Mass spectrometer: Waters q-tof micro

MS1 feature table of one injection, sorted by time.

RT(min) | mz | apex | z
3.68 | 820.604 | 2.1e3 | -
3.68 | 762.568 | 1.5e3 | -
3.68 | 859.591 | 1.4e3 | -
3.69 | 743.481 | 4.5e3 | 1
3.69 | 857.513 | 1.6e3 | -
3.69 | 703.553 | 3.7e3 | -
3.69 | 549.487 | 6.2e3 | 1
3.69 | 600.501 | 2.4e3 | -
3.70 | 821.510 | 3.3e3 | -
3.70 | 743.546 | 2.9e3 | -
3.70 | 769.498 | 8.0e3 | -
3.70 | 768.557 | 5.4e3 | -
3.70 | 747.518 | 1.6e3 | -
3.70 | 779.589 | 1.4e3 | -
3.70 | 748.526 | 1.4e3 | -
3.71 | 819.509 | 2.0e3 | -
3.71 | 577.505 | 2.0e3 | -
3.71 | 788.525 | 1.2e4 | 1
3.71 | 770.498 | 4.0e3 | 1
3.71 | 883.547 | 2.6e3 | -
3.71 | 837.540 | 1.7e3 | -
3.72 | 710.497 | 1.8e3 | 1
3.72 | 716.523 | 8.5e3 | 1
3.72 | 708.550 | 3.3e3 | -
3.72 | 861.549 | 7.5e3 | 1
3.72 | 694.522 | 3.6e3 | 1
3.72 | 712.490 | 2.4e3 | 1
3.73 | 844.526 | 7.5e3 | -
3.73 | 654.530 | 4.7e3 | 1
3.73 | 672.540 | 4.0e3 | 1
3.73 | 883.527 | 2.0e3 | -
3.73 | 750.564 | 1.5e3 | -
3.73 | 550.485 | 1.4e3 | -
3.73 | 821.514 | 2.7e3 | -
3.73 | 840.563 | 3.1e3 | -
3.73 | 841.553 | 1.6e3 | -
3.73 | 714.512 | 1.5e3 | -
3.74 | 814.539 | 6.9e3 | 1
3.74 | 652.536 | 3.3e3 | -
3.74 | 911.559 | 3.0e3 | 1
3.74 | 928.581 | 2.6e3 | -
3.74 | 897.543 | 1.8e3 | 1
3.74 | 764.550 | 1.1e4 | 1
3.74 | 854.567 | 5.8e3 | 1
3.74 | 845.530 | 4.2e3 | -
3.74 | 734.556 | 3.5e3 | -
3.74 | 814.615 | 1.7e3 | -
3.74 | 929.601 | 1.6e3 | -
3.74 | 742.536 | 7.2e3 | 1
3.74 | 911.570 | 3.5e3 | -
3.75 | 847.528 | 3.4e3 | -
3.75 | 692.523 | 1.0e4 | 1
3.75 | 810.592 | 3.5e3 | -
3.75 | 689.549 | 1.6e3 | -
3.75 | 815.610 | 1.5e3 | -
3.76 | 740.554 | 4.4e3 | -
3.76 | 741.566 | 1.8e3 | -
3.76 | 846.526 | 7.3e3 | -
3.76 | 677.557 | 5.9e3 | 1
3.76 | 863.524 | 1.4e3 | -
3.76 | 765.533 | 4.3e3 | 1
3.76 | 723.542 | 3.4e3 | 1
3.76 | 736.580 | 1.9e3 | 1
3.77 | 734.568 | 3.6e3 | -
3.77 | 766.538 | 2.7e3 | 1
3.77 | 714.542 | 2.6e3 | -
3.78 | 788.520 | 5.2e3 | -
3.78 | 760.494 | 1.5e3 | 1
3.78 | 770.556 | 1.4e3 | -
3.78 | 818.512 | 9.4e3 | 1
3.78 | 698.558 | 7.4e3 | 1
3.78 | 680.547 | 7.0e3 | 1
3.78 | 613.519 | 2.0e3 | 1
3.78 | 518.493 | 2.0e3 | -
3.78 | 741.523 | 1.4e3 | -
3.78 | 688.495 | 7.0e3 | 1
3.78 | 764.526 | 6.7e3 | -
3.78 | 870.529 | 4.5e3 | -
3.78 | 728.528 | 2.1e3 | -
3.78 | 770.493 | 1.9e3 | -
3.78 | 908.621 | 1.8e3 | -
3.79 | 720.541 | 9.4e3 | 1
3.79 | 755.541 | 2.4e3 | -
3.79 | 838.601 | 1.7e3 | -
3.79 | 720.536 | 1.0e4 | 1
3.79 | 788.529 | 5.4e3 | -
3.79 | 736.515 | 3.5e3 | 1
3.79 | 815.539 | 2.2e3 | -
3.79 | 785.592 | 2.0e3 | -
3.80 | 549.485 | 2.1e3 | -
3.80 | 721.493 | 1.5e3 | -
3.80 | 896.537 | 3.3e3 | -
3.82 | 728.514 | 1.4e3 | -
3.83 | 814.544 | 4.9e3 | -
3.83 | 662.507 | 2.6e3 | 1
3.83 | 742.473 | 1.7e3 | 1
3.83 | 743.532 | 1.4e3 | -
3.83 | 738.537 | 9.9e3 | 1
3.83 | 820.515 | 7.5e3 | -
3.83 | 879.576 | 2.1e3 | -
3.83 | 340.292 | 1.8e3 | -
3.83 | 703.578 | 1.7e3 | -
3.83 | 788.594 | 1.5e3 | 1
3.83 | 765.562 | 1.7e3 | -
3.84 | 727.514 | 2.4e3 | -
3.84 | 819.571 | 2.1e3 | -
3.84 | 822.525 | 2.0e3 | -
3.84 | 786.585 | 1.5e3 | -
3.84 | 836.534 | 1.4e3 | -
3.84 | 862.543 | 3.1e3 | -
3.85 | 878.573 | 4.2e3 | -
3.85 | 760.561 | 2.4e3 | -
3.85 | 536.502 | 2.3e3 | 1
3.85 | 736.587 | 1.0e4 | 1
3.85 | 746.513 | 4.1e3 | 1
3.85 | 776.549 | 3.9e3 | 1
3.85 | 791.570 | 3.4e3 | -
3.85 | 775.550 | 2.7e3 | -
3.85 | 840.618 | 1.6e3 | -
3.85 | 711.542 | 6.2e3 | -
3.85 | 715.511 | 5.4e3 | -
3.85 | 730.468 | 1.6e3 | -
3.86 | 339.290 | 8.0e3 | 1
3.86 | 845.585 | 2.0e3 | -
3.86 | 844.521 | 1.9e3 | -
3.86 | 786.577 | 1.8e3 | -
3.86 | 904.590 | 7.8e3 | 1
3.86 | 888.567 | 6.4e3 | -
3.86 | 830.565 | 1.8e3 | -
3.86 | 695.527 | 1.8e3 | -
3.86 | 740.567 | 1.4e3 | -
3.86 | 688.507 | 5.2e3 | -
3.86 | 835.595 | 3.5e3 | -
3.87 | 820.525 | 1.2e4 | -
3.87 | 855.572 | 5.3e3 | -
3.87 | 844.580 | 3.8e3 | -
3.87 | 746.505 | 3.5e3 | -
3.87 | 814.604 | 2.4e3 | -
3.87 | 822.534 | 2.4e3 | -
3.87 | 478.461 | 2.3e3 | 1
3.87 | 910.546 | 1.6e3 | -
3.87 | 797.526 | 1.5e3 | -
3.87 | 776.530 | 4.8e3 | -
3.87 | 860.608 | 4.3e3 | 1
3.87 | 870.541 | 3.9e3 | 1
3.87 | 1192.804 | 2.0e3 | 1
3.87 | 846.559 | 1.6e3 | -
3.87 | 895.538 | 1.5e3 | -
3.87 | 1193.795 | 1.5e3 | -
3.87 | 887.565 | 1.1e4 | -
3.87 | 916.588 | 2.1e3 | 1
3.87 | 880.613 | 1.8e3 | -
3.87 | 705.543 | 1.7e3 | -
3.87 | 1194.842 | 1.4e3 | -
3.87 | 922.554 | 1.4e3 | -
3.88 | 613.521 | 1.1e4 | 1
3.88 | 873.549 | 8.3e3 | 1
3.88 | 639.536 | 6.2e3 | 1
3.88 | 792.568 | 2.9e3 | -
3.88 | 880.586 | 2.7e3 | 1
3.88 | 896.546 | 2.0e3 | -
3.88 | 889.566 | 2.0e3 | -
3.88 | 899.567 | 3.2e3 | 1
3.88 | 814.553 | 3.1e3 | -
3.88 | 890.572 | 3.0e3 | -
3.88 | 777.530 | 2.3e3 | -
3.88 | 880.573 | 2.1e3 | 1
3.88 | 563.505 | 1.5e3 | 1
3.88 | 816.581 | 6.9e3 | 1
3.88 | 821.529 | 6.6e3 | -
3.88 | 840.624 | 2.1e3 | -
3.88 | 698.558 | 1.8e3 | -
3.88 | 895.527 | 1.7e3 | -
3.89 | 575.503 | 2.3e3 | -
3.89 | 689.488 | 1.7e3 | -
3.89 | 680.541 | 1.4e3 | 1
3.89 | 689.498 | 2.0e3 | -
3.89 | 847.537 | 1.6e3 | -
3.90 | 772.544 | 1.6e3 | -
3.90 | 625.521 | 1.4e3 | -
3.90 | 791.543 | 7.2e3 | -
3.90 | 897.589 | 2.6e3 | -
3.90 | 637.553 | 2.4e3 | -
3.90 | 716.512 | 1.8e3 | -
3.90 | 776.509 | 1.7e3 | -
3.90 | 756.481 | 3.3e3 | 1
3.90 | 585.522 | 3.2e3 | 1
3.91 | 830.552 | 1.4e3 | -
3.91 | 686.510 | 1.2e4 | 1
3.91 | 872.558 | 7.6e3 | -
3.91 | 849.546 | 2.1e3 | -
3.91 | 871.565 | 7.2e3 | -
3.91 | 589.520 | 4.3e3 | -
3.91 | 792.550 | 2.6e3 | -
3.91 | 808.508 | 2.4e3 | 1
3.91 | 786.511 | 2.3e3 | -
3.91 | 702.547 | 1.8e3 | -
3.91 | 743.541 | 1.4e3 | -
3.92 | 816.558 | 9.8e3 | 1
3.92 | 702.483 | 3.7e3 | 1
3.92 | 776.578 | 2.8e3 | -
3.92 | 704.520 | 4.0e3 | -
3.92 | 715.573 | 2.4e3 | -
3.92 | 611.539 | 8.2e3 | 1
3.92 | 716.566 | 2.1e3 | -
3.92 | 782.493 | 2.0e3 | -
3.93 | 760.508 | 3.6e3 | 1
3.93 | 602.519 | 2.2e3 | -
3.93 | 834.520 | 2.0e3 | -
3.93 | 843.576 | 1.9e3 | -
3.93 | 786.497 | 1.8e3 | -
3.93 | 666.637 | 1.5e3 | 1
3.93 | 747.556 | 5.3e3 | -
3.93 | 365.304 | 2.2e3 | -
3.93 | 762.539 | 2.6e3 | 1
3.93 | 909.563 | 1.7e3 | -
3.94 | 823.524 | 2.2e3 | -
3.94 | 835.528 | 1.9e3 | -
3.94 | 1199.773 | 1.0e4 | -
3.94 | 688.483 | 2.0e3 | -
3.94 | 801.566 | 1.8e3 | -
3.95 | 786.512 | 4.1e3 | 1
3.95 | 815.541 | 2.3e3 | -
3.95 | 774.555 | 1.4e3 | -
3.95 | 776.558 | 6.8e3 | -
3.95 | 688.525 | 4.1e3 | -
3.95 | 728.523 | 3.6e3 | -
3.95 | 504.476 | 3.3e3 | -
3.95 | 705.574 | 2.4e3 | -
3.95 | 762.526 | 2.2e3 | -
3.95 | 781.547 | 2.2e3 | -
3.95 | 777.545 | 1.9e3 | -
3.95 | 734.568 | 7.5e3 | 1
3.95 | 712.524 | 4.0e3 | -
3.95 | 338.342 | 3.6e3 | 1
3.95 | 636.500 | 3.4e3 | -
3.95 | 802.596 | 1.7e3 | -
3.95 | 748.524 | 1.5e3 | -
3.96 | 563.503 | 6.3e3 | 1
3.96 | 692.543 | 6.2e3 | 1
3.96 | 872.541 | 3.0e3 | -
3.96 | 613.512 | 1.4e3 | -
3.96 | 788.552 | 3.3e3 | 1
3.96 | 623.505 | 2.2e3 | -
3.96 | 836.539 | 1.9e3 | -
3.96 | 786.530 | 1.9e3 | -
3.96 | 749.541 | 1.5e3 | -
3.96 | 665.537 | 4.3e3 | -
3.96 | 688.491 | 3.3e3 | 1
3.96 | 728.511 | 1.9e3 | -
3.97 | 791.558 | 6.9e3 | -
3.97 | 847.535 | 2.9e3 | -
3.97 | 793.591 | 6.0e3 | -
3.97 | 772.530 | 9.5e3 | 1
3.97 | 776.517 | 2.2e3 | -
3.97 | 623.387 | 2.2e3 | 1
3.97 | 615.535 | 1.4e3 | -
3.98 | 760.584 | 8.0e3 | 1
3.98 | 778.609 | 3.7e3 | 1
3.98 | 721.550 | 3.3e3 | -
3.98 | 574.486 | 3.0e3 | -
3.98 | 786.587 | 2.7e3 | -
3.98 | 802.552 | 2.4e3 | -
3.98 | 757.483 | 1.4e3 | -
3.99 | 928.592 | 8.6e3 | 1
3.99 | 814.541 | 5.4e3 | 1
3.99 | 534.489 | 3.9e3 | 1
3.99 | 754.534 | 3.5e3 | -
3.99 | 742.537 | 3.0e3 | -
3.99 | 873.546 | 2.2e3 | -
4.00 | 777.613 | 7.2e3 | -
4.00 | 909.549 | 5.3e3 | 1
4.00 | 778.629 | 2.0e3 | -
4.00 | 898.552 | 1.9e3 | -
4.00 | 590.520 | 1.8e3 | -
4.00 | 807.489 | 1.5e3 | -
4.00 | 184.074 | 9.5e3 | 1
4.00 | 817.571 | 3.4e3 | -
4.00 | 822.592 | 3.1e3 | -
4.00 | 655.557 | 2.1e3 | -
4.00 | 909.620 | 1.8e3 | -
4.00 | 871.603 | 1.7e3 | -
4.00 | 768.481 | 1.7e3 | -
4.00 | 832.497 | 1.4e3 | -
4.00 | 696.497 | 1.1e4 | 1
4.00 | 807.027 | 6.4e3 | -
4.00 | 864.625 | 4.5e3 | 1
4.00 | 666.636 | 2.9e3 | -
4.00 | 807.408 | 1.5e3 | -
4.00 | 832.508 | 1.4e3 | -
4.00 | 620.461 | 1.4e3 | -
4.01 | 857.580 | 2.1e3 | -
4.01 | 769.568 | 1.8e3 | -
4.01 | 896.542 | 7.4e3 | 1
4.01 | 767.533 | 4.3e3 | -
4.01 | 908.621 | 3.1e3 | -
4.01 | 787.536 | 1.4e3 | -
4.01 | 802.529 | 1.7e3 | -
4.02 | 814.558 | 2.6e3 | -
4.02 | 883.542 | 1.4e3 | -
4.02 | 803.623 | 2.2e3 | -
4.03 | 861.607 | 3.8e3 | -
4.03 | 787.544 | 2.0e3 | -
4.03 | 930.605 | 5.8e3 | 1
4.03 | 817.555 | 2.7e3 | -
4.04 | 768.493 | 4.0e3 | 1
4.04 | 817.573 | 2.3e3 | -
4.04 | 907.598 | 1.8e3 | -
4.04 | 922.555 | 5.8e3 | 1
4.04 | 786.595 | 2.5e3 | -
4.04 | 832.863 | 2.2e3 | -
4.04 | 882.600 | 1.9e3 | -
4.04 | 913.578 | 9.3e3 | 1
4.04 | 890.638 | 2.7e3 | -
4.04 | 676.502 | 2.2e3 | -
4.04 | 728.556 | 2.2e3 | -
4.05 | 861.547 | 8.1e3 | 1
4.05 | 714.505 | 7.8e3 | -
4.05 | 793.556 | 6.4e3 | -
4.05 | 768.539 | 3.9e3 | -
4.05 | 878.578 | 3.3e3 | 1
4.05 | 786.530 | 2.8e3 | -
4.05 | 767.562 | 1.0e4 | -
4.05 | 905.596 | 7.8e3 | 1
4.05 | 773.531 | 2.7e3 | -
4.05 | 772.514 | 2.6e3 | -
4.05 | 750.541 | 1.9e3 | -
4.05 | 795.504 | 1.9e3 | -
4.05 | 774.564 | 1.7e3 | -
4.05 | 736.584 | 1.0e4 | 1
4.05 | 686.557 | 9.6e3 | 1
4.05 | 668.546 | 9.5e3 | 1
4.05 | 872.545 | 4.4e3 | 1
4.05 | 846.599 | 4.1e3 | 1
4.05 | 726.507 | 3.2e3 | -
4.05 | 709.551 | 2.6e3 | -
4.05 | 781.551 | 2.5e3 | -
4.05 | 754.518 | 2.4e3 | -
4.05 | 524.504 | 2.1e3 | 1
4.05 | 891.643 | 2.0e3 | -
4.05 | 801.560 | 1.5e3 | -
4.06 | 556.530 | 7.9e3 | 1
4.06 | 714.515 | 7.8e3 | -
4.06 | 709.539 | 2.8e3 | -
4.06 | 760.578 | 2.8e3 | -
4.06 | 603.526 | 2.5e3 | -
4.06 | 676.488 | 2.0e3 | -
4.06 | 808.501 | 1.7e3 | -
4.06 | 161.133 | 1.6e3 | -
4.06 | 692.544 | 3.1e3 | -
4.06 | 747.553 | 3.1e3 | -
4.06 | 506.492 | 2.4e3 | 1
4.06 | 800.544 | 1.5e3 | -
4.06 | 794.504 | 4.4e3 | -
4.06 | 847.541 | 3.7e3 | -
4.06 | 692.553 | 3.6e3 | -
4.06 | 724.517 | 3.2e3 | -
4.06 | 750.604 | 1.7e3 | -
4.07 | 629.541 | 7.1e3 | -
4.07 | 816.555 | 6.1e3 | -
4.07 | 773.584 | 3.2e3 | 1
4.07 | 712.523 | 2.7e3 | 1
4.07 | 786.586 | 2.0e3 | -
4.07 | 818.604 | 5.4e3 | -
4.07 | 719.577 | 5.2e3 | -
4.07 | 763.606 | 2.1e3 | -
4.07 | 826.570 | 1.6e3 | 1
4.07 | 729.558 | 1.4e3 | -
4.07 | 702.539 | 7.0e3 | -
4.07 | 910.554 | 2.9e3 | -
4.07 | 715.508 | 2.7e3 | -
4.07 | 842.560 | 2.2e3 | 1
4.07 | 672.495 | 1.5e3 | -
4.08 | 763.599 | 2.5e3 | -
4.08 | 821.518 | 2.2e3 | -
4.08 | 800.559 | 1.4e3 | -
4.08 | 738.544 | 4.5e3 | -
4.08 | 710.264 | 2.7e3 | -
4.08 | 607.391 | 2.1e3 | 1
4.08 | 847.612 | 1.8e3 | -
4.08 | 798.560 | 1.6e3 | -
4.09 | 793.546 | 4.4e3 | -
4.09 | 728.513 | 3.7e3 | 1
4.09 | 338.342 | 3.4e3 | -
4.09 | 819.607 | 2.9e3 | -
4.09 | 897.563 | 2.0e3 | -
4.09 | 605.318 | 4.8e3 | 1
4.09 | 738.537 | 4.4e3 | 1
4.09 | 816.554 | 3.4e3 | -
4.09 | 755.526 | 2.6e3 | -
4.09 | 722.572 | 2.1e3 | -
4.09 | 708.265 | 4.6e3 | 1
4.09 | 702.502 | 3.9e3 | 1
4.09 | 688.518 | 1.7e3 | -
4.10 | 820.518 | 5.3e3 | 1
4.10 | 896.555 | 3.1e3 | -
4.10 | 861.612 | 2.4e3 | -
4.10 | 191.180 | 2.1e3 | -
4.10 | 860.539 | 2.0e3 | -
4.10 | 847.608 | 1.6e3 | -
